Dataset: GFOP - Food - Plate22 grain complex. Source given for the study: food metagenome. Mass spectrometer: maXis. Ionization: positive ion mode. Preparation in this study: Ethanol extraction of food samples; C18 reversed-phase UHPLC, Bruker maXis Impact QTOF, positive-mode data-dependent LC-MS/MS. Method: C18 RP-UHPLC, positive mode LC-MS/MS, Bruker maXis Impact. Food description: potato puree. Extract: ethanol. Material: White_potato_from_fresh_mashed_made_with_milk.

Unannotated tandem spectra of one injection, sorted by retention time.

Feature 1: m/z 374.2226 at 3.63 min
357.197:1.00
311.191:0.65
259.139:0.42
374.222:0.32
242.123:0.30
168.086:0.25
248.124:0.21
256.137:0.17
358.199:0.16
225.119:0.15
181.058:0.14
210.121:0.11
312.195:0.10
339.186:0.10
156.078:0.09
197.125:0.09
243.129:0.09
173.104:0.08
224.135:0.08
198.109:0.07
212.127:0.07
331.160:0.06
349.171:0.06
287.135:0.06
153.063:0.06
211.139:0.06
194.115:0.06
293.179:0.06
239.136:0.06
356.212:0.05
257.142:0.05
227.100:0.05
155.079:0.04
137.070:0.04
199.068:0.04
230.111:0.04

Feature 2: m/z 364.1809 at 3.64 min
335.143:1.00
275.122:0.67
175.071:0.37
230.125:0.28
231.132:0.24
276.127:0.22
229.117:0.22
336.147:0.20
216.109:0.13
290.145:0.13
176.077:0.12
289.136:0.11
188.080:0.09
232.137:0.08
364.181:0.07
216.073:0.06
234.081:0.06
260.097:0.06
274.113:0.05
174.064:0.04
189.085:0.04
217.112:0.04
214.093:0.04
291.152:0.03
235.088:0.03
304.163:0.03
293.096:0.03
261.105:0.03
200.113:0.03
228.108:0.03
277.130:0.02
260.137:0.02
337.148:0.02
233.077:0.02
129.101:0.02
263.123:0.02

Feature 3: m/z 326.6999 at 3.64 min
151.120:1.00
265.187:0.58
211.140:0.42
266.190:0.11
152.124:0.10
279.166:0.06
212.143:0.05
231.146:0.04
110.068:0.04
122.081:0.04
178.131:0.03
223.150:0.03
181.129:0.03
195.109:0.02

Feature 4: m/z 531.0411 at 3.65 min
129.100:1.00
231.119:0.50
116.069:0.41
519.307:0.37
110.070:0.36
226.151:0.30
148.059:0.28
226.114:0.28
102.053:0.28
491.314:0.26
84.080:0.26
115.084:0.25
136.072:0.22
169.130:0.22
86.096:0.21
185.053:0.20
228.045:0.20
263.134:0.20
84.043:0.20
262.099:0.19
251.150:0.18
355.157:0.18
245.071:0.18
488.794:0.17
70.066:0.17
520.309:0.17
136.038:0.17
203.062:0.16
211.140:0.16
422.260:0.16
227.100:0.15
373.196:0.15
198.122:0.15
130.048:0.15
197.125:0.14
254.154:0.13

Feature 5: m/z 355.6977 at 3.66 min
120.079:1.00
287.146:0.47
293.160:0.40
86.095:0.19
325.172:0.16
353.179:0.16
304.173:0.15
286.147:0.14
112.084:0.14
157.106:0.13
277.115:0.12
193.131:0.12
166.083:0.12
121.082:0.12
185.101:0.10
294.163:0.09
276.131:0.09
231.110:0.08
295.174:0.08
322.182:0.08
103.052:0.08
303.173:0.08
245.124:0.08
297.155:0.07
240.141:0.07
288.149:0.07
115.084:0.06
211.120:0.06
354.183:0.06
165.098:0.06
270.119:0.05
311.193:0.05
140.079:0.05
228.099:0.05
164.106:0.04
70.065:0.04

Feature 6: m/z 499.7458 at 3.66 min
133.059:1.00
129.100:0.77
201.103:0.41
229.098:0.41
369.173:0.38
240.131:0.36
351.162:0.24
136.074:0.24
153.100:0.24
466.220:0.17
120.079:0.16
222.119:0.15
84.080:0.14
342.179:0.13
86.095:0.12
72.080:0.12
278.145:0.11
87.054:0.11
217.134:0.11
157.094:0.10
110.069:0.10
227.101:0.10
226.151:0.10
340.127:0.10
286.137:0.10
232.125:0.10
209.089:0.10
370.176:0.10
159.088:0.10
426.191:0.10
245.127:0.09
297.150:0.09
407.190:0.09
399.202:0.08
116.032:0.08
202.106:0.08

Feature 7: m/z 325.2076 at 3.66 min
325.208:1.00
265.187:0.59
151.121:0.49
211.141:0.20
266.190:0.09
122.082:0.05
152.125:0.04
279.165:0.03
209.126:0.02
212.144:0.02
110.068:0.01
181.131:0.01
231.146:0.01

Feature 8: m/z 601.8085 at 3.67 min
244.125:1.00
129.100:0.59
203.063:0.59
183.147:0.54
274.101:0.38
147.074:0.37
169.131:0.34
425.233:0.30
70.065:0.29
157.131:0.28
211.140:0.27
86.096:0.24
171.109:0.21
305.176:0.21
197.124:0.21
175.069:0.20
520.785:0.20
226.152:0.18
136.074:0.18
245.127:0.17
84.079:0.17
227.101:0.16
130.049:0.16
330.198:0.15
143.116:0.14
584.309:0.14
312.187:0.14
215.135:0.13
426.236:0.13
199.107:0.13
204.132:0.13
375.148:0.13
216.129:0.13
157.059:0.12
181.095:0.12
521.283:0.12

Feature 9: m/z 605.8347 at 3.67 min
183.146:1.00
211.141:0.68
244.126:0.65
520.781:0.64
129.101:0.40
312.187:0.40
143.115:0.35
521.284:0.29
171.111:0.22
147.074:0.21
169.130:0.19
203.064:0.18
268.161:0.17
136.074:0.17
86.095:0.15
212.141:0.15
197.124:0.14
426.233:0.14
70.064:0.14
184.150:0.13
116.068:0.13
227.104:0.13
226.154:0.13
604.314:0.13
130.048:0.12
365.190:0.12
415.716:0.12
199.105:0.12
216.133:0.11
313.116:0.11
110.069:0.11
226.113:0.11
425.236:0.11
401.170:0.10
418.196:0.10
181.092:0.10

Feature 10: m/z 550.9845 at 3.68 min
244.126:1.00
129.100:0.60
147.074:0.39
216.131:0.29
226.116:0.25
315.198:0.25
428.281:0.19
297.188:0.16
70.066:0.16
227.099:0.15
169.131:0.14
130.048:0.14
84.080:0.14
198.122:0.14
425.246:0.14
354.211:0.14
369.246:0.14
245.129:0.13
136.074:0.12
233.125:0.12
256.161:0.10
525.329:0.10
524.312:0.09
197.127:0.08
211.140:0.08
230.111:0.07
115.086:0.07
407.237:0.07
183.147:0.07
316.201:0.06
412.249:0.06
243.141:0.06
217.134:0.05
270.178:0.05
342.164:0.05
185.162:0.05

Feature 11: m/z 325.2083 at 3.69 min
325.209:1.00
265.188:0.70
151.121:0.54
211.142:0.20
266.191:0.10
152.125:0.06
122.082:0.03
181.130:0.02
212.144:0.02
295.198:0.02

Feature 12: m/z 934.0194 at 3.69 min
934.018:1.00
244.126:0.87
504.240:0.30
643.370:0.29
530.288:0.25
216.132:0.15
720.432:0.11
245.129:0.10
839.491:0.10
216.096:0.09
505.243:0.09
431.221:0.09
644.374:0.09
524.314:0.07
354.210:0.07
303.128:0.07
531.289:0.07
512.276:0.07
147.074:0.06
407.188:0.06
811.958:0.05
129.101:0.05
812.462:0.05
621.367:0.04
721.435:0.04
425.246:0.04
840.493:0.04
502.291:0.04
784.426:0.03
226.116:0.03
615.376:0.03
233.124:0.03
625.362:0.03
261.120:0.03
682.405:0.03
681.901:0.02
